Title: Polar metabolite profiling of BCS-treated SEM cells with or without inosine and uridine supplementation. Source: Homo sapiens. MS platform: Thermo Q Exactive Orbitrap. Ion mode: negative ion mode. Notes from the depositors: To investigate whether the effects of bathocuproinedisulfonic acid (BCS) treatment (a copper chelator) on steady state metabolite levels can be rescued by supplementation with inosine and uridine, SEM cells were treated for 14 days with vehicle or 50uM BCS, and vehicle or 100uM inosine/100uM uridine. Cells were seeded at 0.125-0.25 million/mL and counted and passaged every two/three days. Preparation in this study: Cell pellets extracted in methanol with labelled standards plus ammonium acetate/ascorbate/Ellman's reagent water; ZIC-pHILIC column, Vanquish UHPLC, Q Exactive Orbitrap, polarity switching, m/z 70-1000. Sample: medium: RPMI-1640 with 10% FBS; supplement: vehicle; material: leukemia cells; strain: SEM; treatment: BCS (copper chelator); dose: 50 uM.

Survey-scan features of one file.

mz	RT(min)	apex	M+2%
154.982	9.25	1.1e5	-
73.029	9.27	8.0e5	-
191.029	9.27	7.4e5	-
361.039	9.27	4.5e5	-
147.024	9.27	3.2e5	-
299.039	9.27	2.6e5	-
126.021	9.27	2.5e5	-
394.040	9.27	1.7e5	-
443.014	9.29	1.5e6	-
441.050	9.29	1.2e6	-
131.025	9.29	1.0e6	-
635.042	9.29	5.2e5	29
208.047	9.29	4.4e5	-
183.972	9.29	3.2e5	-
422.075	9.29	3.1e5	-
487.020	9.29	2.9e5	-
86.001	9.29	2.2e5	-
72.993	9.29	2.2e5	-
250.987	9.29	2.1e5	-
167.046	9.29	1.9e5	-
584.124	9.29	1.8e5	-
355.052	9.29	1.5e5	-
343.077	9.29	1.4e5	-
199.171	9.29	1.2e5	-
502.980	9.31	6.6e5	-
599.019	9.31	6.5e5	-
405.029	9.31	5.4e5	-
231.051	9.31	4.3e5	-
98.025	9.31	2.8e5	-
618.035	9.31	2.6e5	-
539.001	9.31	2.5e5	-
102.263	9.31	1.3e5	-
288.987	9.31	1.2e5	-
72.017	9.31	1.0e5	-
406.993	9.31	1.0e5	-
217.016	9.33	1.1e6	-
423.058	9.33	7.8e5	-
343.028	9.33	5.5e5	-
479.085	9.33	3.7e5	-
583.060	9.33	2.8e5	-
294.993	9.33	2.7e5	-
461.024	9.33	2.3e5	-
131.000	9.35	1.2e6	-
191.014	9.35	8.3e5	-
601.071	9.35	7.3e5	-
87.006	9.35	6.5e5	-
129.016	9.35	5.6e5	-
396.971	9.35	4.6e5	-
207.052	9.35	3.6e5	-
89.013	9.35	3.3e5	-
605.003	9.35	2.5e5	-
247.031	9.35	2.0e5	-
251.041	9.35	1.9e5	-
520.990	9.37	5.2e5	-
147.020	9.37	3.1e5	-
172.026	9.37	2.7e5	-
191.093	9.37	2.3e5	-
440.072	9.37	2.2e5	-
147.080	9.37	2.1e5	-
372.004	9.37	1.4e5	-
164.982	9.37	1.3e5	-
517.211	9.37	1.3e5	-
231.028	9.37	1.1e5	-
441.069	9.38	7.5e5	-
209.020	9.38	5.0e5	-
190.950	9.38	3.9e5	-
619.083	9.38	3.8e5	-
146.984	9.38	3.8e5	-
128.981	9.38	3.5e5	-
205.000	9.38	3.1e5	-
505.031	9.38	2.2e5	-
422.062	9.38	1.9e5	-
397.043	9.38	1.7e5	-
86.987	9.38	1.6e5	-
142.016	9.38	1.5e5	-
503.195	9.38	1.1e5	-
504.009	9.38	1.0e5	-
208.019	9.40	1.5e6	-
152.982	9.40	1.1e6	-
112.989	9.40	1.1e6	-
166.045	9.40	6.9e5	-
73.029	9.40	6.0e5	-
455.084	9.40	5.4e5	-
146.984	9.40	3.2e5	-
119.000	9.40	3.1e5	-
189.022	9.40	2.9e5	-
263.041	9.40	2.4e5	-
129.060	9.40	2.1e5	-
459.009	9.40	1.6e5	-
123.903	9.40	1.6e5	-
139.995	9.40	1.5e5	-
183.014	9.40	1.5e5	-
342.076	9.42	5.5e5	-
283.264	9.42	5.1e5	-
421.024	9.42	5.0e5	-
233.011	9.42	4.8e5	-
422.987	9.42	2.7e5	-
219.051	9.42	2.3e5	-
518.975	9.42	2.2e5	-
633.027	9.42	2.0e5	-
140.037	9.42	1.5e5	-
239.017	9.42	1.3e5	-
100.988	9.42	1.1e5	-
153.993	9.42	9.3e4	-
82.030	9.42	8.9e4	-
417.052	9.44	1.3e6	-
615.016	9.44	3.0e5	-
383.065	9.44	2.0e5	-
91.022	9.44	1.2e5	-
244.059	9.44	1.2e5	-
145.019	9.44	1.1e5	-
279.939	9.46	9.3e5	-
439.034	9.46	2.1e5	-
405.048	9.46	1.1e5	-
586.992	9.48	5.8e5	-
602.987	9.48	4.9e5	-
259.977	9.48	3.4e5	-
112.005	9.48	1.5e5	-
229.012	9.48	1.4e5	-
533.205	9.48	9.2e4	-
415.036	9.50	1.1e6	-
440.998	9.50	9.4e5	-
146.019	9.50	3.7e5	-
438.983	9.50	1.4e5	-
456.993	9.50	1.3e5	-
163.018	9.50	1.2e5	-
115.041	9.50	1.0e5	-
77.013	9.50	8.8e4	-
399.042	9.52	1.3e6	-
100.040	9.52	5.0e5	-
437.019	9.52	2.9e5	-
119.000	9.52	2.6e5	-
418.056	9.52	1.9e5	-
153.020	9.52	1.8e5	-
274.003	9.52	1.0e5	-
453.993	9.52	7.6e4	-
304.982	9.54	1.9e5	-
223.025	9.54	1.8e5	-
232.015	9.54	1.5e5	-
372.004	9.54	1.3e5	-
84.009	9.54	1.0e5	-
118.006	9.54	8.5e4	-
285.025	9.56	1.9e5	-
425.069	9.56	8.8e4	-
157.088	9.56	8.8e4	-
326.974	9.56	8.5e4	-
379.007	9.58	2.7e5	-
78.959	9.58	2.3e5	-
84.017	9.58	7.0e4	-
201.005	9.60	1.4e6	-
279.036	9.60	2.2e5	-
129.032	9.60	1.2e5	-
147.079	9.60	1.0e5	-
304.991	9.60	8.0e4	-
245.971	9.62	9.4e5	-
333.059	9.62	7.8e5	-
259.022	9.62	6.5e5	-
88.988	9.62	5.3e5	-
259.977	9.62	4.9e5	-
583.060	9.62	4.6e5	-
175.089	9.62	2.5e5	-
174.965	9.62	2.5e5	-
288.996	9.62	2.1e5	-
191.092	9.62	1.1e5	-
181.015	9.62	8.7e4	-
398.956	9.62	7.2e4	-
103.004	9.64	8.5e5	-
324.065	9.64	2.0e5	-
312.172	9.64	1.2e5	-
395.083	9.64	1.1e5	-
284.268	9.64	1.0e5	-
211.002	9.64	7.9e4	-
78.959	9.66	3.6e5	-
307.007	9.66	1.5e5	-
291.036	9.66	1.5e5	-
93.035	9.66	9.9e4	-
382.063	9.67	8.4e5	-
335.043	9.67	7.1e5	-
338.073	9.67	5.1e5	-
364.041	9.67	2.2e5	-
334.046	9.67	1.5e5	-
410.987	9.67	1.5e5	-
182.994	9.67	1.4e5	-
205.160	9.67	1.3e5	-
288.975	9.67	1.1e5	-
393.067	9.67	1.0e5	-
199.026	9.67	8.9e4	-
171.140	9.67	7.5e4	-
323.062	9.69	1.4e6	-
387.042	9.69	2.0e5	-
157.015	9.69	1.9e5	-
382.965	9.69	1.2e5	-
410.102	9.69	9.0e4	-
394.031	9.71	1.4e6	-
112.989	9.71	9.6e5	-
83.014	9.71	8.9e5	-
369.031	9.71	2.8e5	-
238.979	9.71	1.7e5	-
185.010	9.71	1.5e5	-
137.026	9.71	1.3e5	-
